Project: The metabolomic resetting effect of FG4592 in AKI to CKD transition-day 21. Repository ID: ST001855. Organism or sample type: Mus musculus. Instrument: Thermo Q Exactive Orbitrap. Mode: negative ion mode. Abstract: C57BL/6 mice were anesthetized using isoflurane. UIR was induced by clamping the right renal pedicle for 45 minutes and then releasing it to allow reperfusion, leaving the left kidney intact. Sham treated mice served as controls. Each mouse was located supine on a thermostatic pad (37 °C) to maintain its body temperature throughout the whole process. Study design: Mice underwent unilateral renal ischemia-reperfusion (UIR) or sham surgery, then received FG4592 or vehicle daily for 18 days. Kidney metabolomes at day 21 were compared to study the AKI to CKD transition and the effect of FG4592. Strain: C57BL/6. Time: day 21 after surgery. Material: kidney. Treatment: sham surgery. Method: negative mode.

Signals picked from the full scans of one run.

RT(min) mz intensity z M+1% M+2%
6.46 235.101 2.9e4 - - -
6.46 404.105 2.9e4 - - -
6.47 143.914 4.5e5 - - -
6.47 453.083 2.8e4 - - -
6.48 116.034 2.2e5 - - -
6.48 284.056 8.9e4 - - -
6.48 197.081 5.1e4 - - -
6.48 275.105 3.7e4 - - -
6.48 279.103 3.0e4 - - -
6.48 194.067 2.2e4 - - -
6.50 294.085 2.3e5 1 11 -
6.50 335.126 1.1e5 1 30 -
6.50 248.079 9.3e4 - - -
6.50 331.002 3.4e4 - - -
6.50 230.997 2.7e4 - - -
6.50 152.045 2.7e4 - - -
6.50 286.053 2.4e4 - - -
6.50 660.240 2.2e4 - - -
6.51 336.073 4.2e4 - - -
6.51 326.111 2.4e4 - - -
6.53 423.145 3.8e4 - - -
6.53 407.066 2.9e4 - - -
6.54 287.198 2.5e4 - - -
6.55 124.039 3.0e5 - - -
6.55 257.969 3.1e4 - - -
6.55 143.914 4.4e5 - - -
6.55 227.997 2.6e5 1 8 -
6.55 247.028 3.1e4 - - -
6.55 141.055 2.5e4 - - -
6.56 137.023 3.0e5 - - -
6.56 93.033 5.9e4 - - -
6.56 182.081 4.0e4 - - -
6.56 196.010 3.5e4 - - -
6.56 505.061 1.1e5 1 30 -
6.56 173.990 6.7e4 - - -
6.56 394.057 6.5e4 - - -
6.56 367.038 5.2e4 - - -
6.56 331.061 4.9e4 - - -
6.56 150.041 2.7e4 - - -
6.57 234.974 4.2e4 - - -
6.57 231.077 2.2e4 - - -
6.58 200.986 7.9e4 - - -
6.60 195.113 3.8e4 - - -
6.60 404.194 3.9e5 1 19 -
6.60 317.209 5.8e4 - - -
6.60 319.140 5.3e4 - - -
6.63 145.086 7.5e4 - - -
6.63 214.108 7.0e4 - - -
6.63 255.124 2.3e4 - - -
6.64 241.977 6.0e4 - - -
6.64 175.097 4.7e4 - - -
6.64 299.071 3.8e4 - - -
6.64 321.095 2.5e4 - - -
6.65 188.038 2.3e4 - - -
6.66 155.070 2.4e4 - - -
6.66 359.126 1.6e5 1 22 -
6.67 209.056 2.6e4 - - -
6.68 401.157 5.9e4 - - -
6.69 184.097 1.1e5 1 11 -
6.70 163.039 1.4e5 1 10 -
6.70 173.100 2.8e4 - - -
6.71 242.049 1.4e5 1 12 -
6.71 103.041 3.3e4 - - -
6.73 197.049 7.2e4 - - -
6.73 275.961 3.1e4 - - -
6.73 277.958 3.0e4 - - -
6.73 430.083 2.4e4 - - -
6.73 143.914 4.5e5 - - -
6.73 135.044 2.0e5 - - -
6.73 278.107 4.3e4 - - -
6.74 317.209 2.7e4 - - -
6.76 226.108 3.7e4 - - -
6.76 248.006 3.6e4 - - -
6.76 247.028 1.0e5 - - -
6.76 429.084 5.6e4 - - -
6.77 230.997 1.2e5 - - -
6.78 218.082 2.1e5 1 13 -
6.78 223.109 6.7e4 - - -
6.80 336.019 3.7e4 - - -
6.80 299.089 3.4e4 - - -
6.80 297.067 2.7e4 - - -
6.81 347.964 1.8e5 - - -
6.81 350.966 1.5e5 - - -
6.81 355.968 5.9e4 - - -
6.81 238.909 3.7e4 - - -
6.81 467.189 2.6e4 - - -
6.82 87.007 4.6e5 - - -
6.82 351.964 3.7e5 1 14 14
6.82 349.964 2.7e5 - - -
6.82 348.965 1.0e5 - - -
6.82 124.955 6.2e4 - - -
6.83 236.912 4.3e5 1 7 -
6.83 245.093 5.0e4 - - -
6.83 126.952 4.9e4 - - -
6.83 160.964 9.7e4 - - -
6.83 116.974 5.8e4 - - -
6.83 196.941 5.1e4 - - -
6.83 228.124 4.2e4 - - -
6.83 198.938 3.1e4 - - -
6.83 162.961 3.1e4 - - -
6.85 331.004 3.0e4 - - -
6.86 415.162 3.4e4 - - -
6.87 274.167 4.5e4 - - -
6.87 288.937 2.6e4 - - -
6.89 203.001 3.8e4 - - -
6.89 218.997 2.8e4 - - -
6.89 161.071 2.4e4 - - -
6.90 202.018 2.0e5 1 10 -
6.91 699.852 3.2e4 - - -
6.91 214.108 6.0e4 - - -
6.91 269.140 2.2e4 - - -
6.93 230.997 6.4e4 - - -
6.93 240.124 4.1e4 - - -
6.93 268.029 1.2e5 1 12 -
6.93 315.193 5.9e4 - - -
6.93 141.920 2.9e4 - - -
6.94 372.215 2.4e4 - - -
6.96 172.946 4.0e4 - - -
6.96 217.995 3.0e4 - - -
6.97 144.915 6.1e4 - - -
6.98 261.135 2.9e4 - - -
6.98 761.386 2.8e4 - - -
6.99 243.045 8.8e4 - - -
6.99 243.036 4.2e4 - - -
6.99 313.087 2.9e4 - - -
7.00 761.888 2.4e4 - - -
7.01 239.997 2.2e5 1 13 -
7.02 333.029 7.8e4 - - -
7.02 197.030 7.8e4 - - -
7.02 418.209 3.0e4 - - -
7.04 210.994 8.8e4 - - -
7.04 215.129 5.5e4 - - -
7.04 279.990 4.1e4 - - -
7.05 242.140 6.7e4 - - -
7.05 296.981 6.4e4 - - -
7.05 416.194 5.4e4 - - -
7.05 446.995 3.4e4 - - -
7.05 269.962 2.8e4 - - -
7.05 420.899 2.6e4 - - -
7.05 284.953 2.4e4 - - -
7.05 340.924 2.3e4 - - -
7.05 189.019 2.3e4 - - -
7.06 274.924 2.5e5 - - -
7.06 272.927 2.3e5 - - -
7.06 484.890 1.5e5 1 38 91
7.06 276.921 1.3e5 - - -
7.06 482.893 8.4e4 - - -
7.06 238.947 7.1e4 - - -
7.06 319.873 6.7e4 - - -
7.06 301.943 6.1e4 - - -
7.06 488.884 5.8e4 - - -
7.06 236.949 5.4e4 - - -
7.06 321.870 5.4e4 - - -
7.06 483.895 4.5e4 - - -
7.06 363.863 2.9e4 - - -
7.06 303.940 2.6e4 - - -
7.06 134.896 2.4e4 - - -
7.07 228.124 1.5e5 - - -
7.07 275.105 1.1e5 1 16 -
7.07 299.946 5.8e4 - - -
7.07 278.918 3.3e4 - - -
7.07 243.172 3.1e4 - - -
7.07 365.859 2.5e4 - - -
7.07 440.110 2.3e4 - - -
7.08 789.351 5.1e4 2 114 -
7.08 294.110 3.7e4 - - -
7.08 490.134 3.6e4 - - -
7.09 271.156 2.2e4 - - -
7.10 277.123 1.6e5 1 22 -
7.10 243.045 5.2e4 - - -
7.10 361.085 3.0e4 - - -
7.10 345.120 2.4e4 - - -
7.11 313.100 2.6e5 1 10 36
7.11 340.119 2.1e5 1 11 -
7.11 455.070 3.3e4 - - -
7.12 266.115 1.3e5 - - -
7.12 293.079 3.8e4 - - -
7.12 303.139 2.4e4 - - -
7.13 261.125 4.1e4 - - -
7.13 305.148 3.3e4 - - -
7.13 150.041 2.4e4 - - -
7.13 194.067 2.3e4 - - -
7.15 219.124 6.6e4 - - -
7.15 238.072 2.3e4 - - -
7.16 326.089 8.7e4 1 16 -
7.17 215.082 4.9e4 - - -
7.17 277.145 2.2e4 - - -
7.19 265.120 2.3e4 - - -
7.20 189.113 1.2e5 - - -
7.20 181.991 8.6e4 - - -
7.21 332.162 1.1e5 1 20 -
7.21 430.209 3.1e4 - - -
7.21 220.098 2.9e4 - - -
7.22 227.083 3.2e4 - - -
7.23 206.082 3.0e5 1 11 -
7.23 187.905 3.5e4 - - -
7.23 435.142 2.7e4 - - -
7.23 146.937 3.8e4 - - -
7.23 339.969 2.5e4 - - -
7.24 184.097 9.3e4 - - -
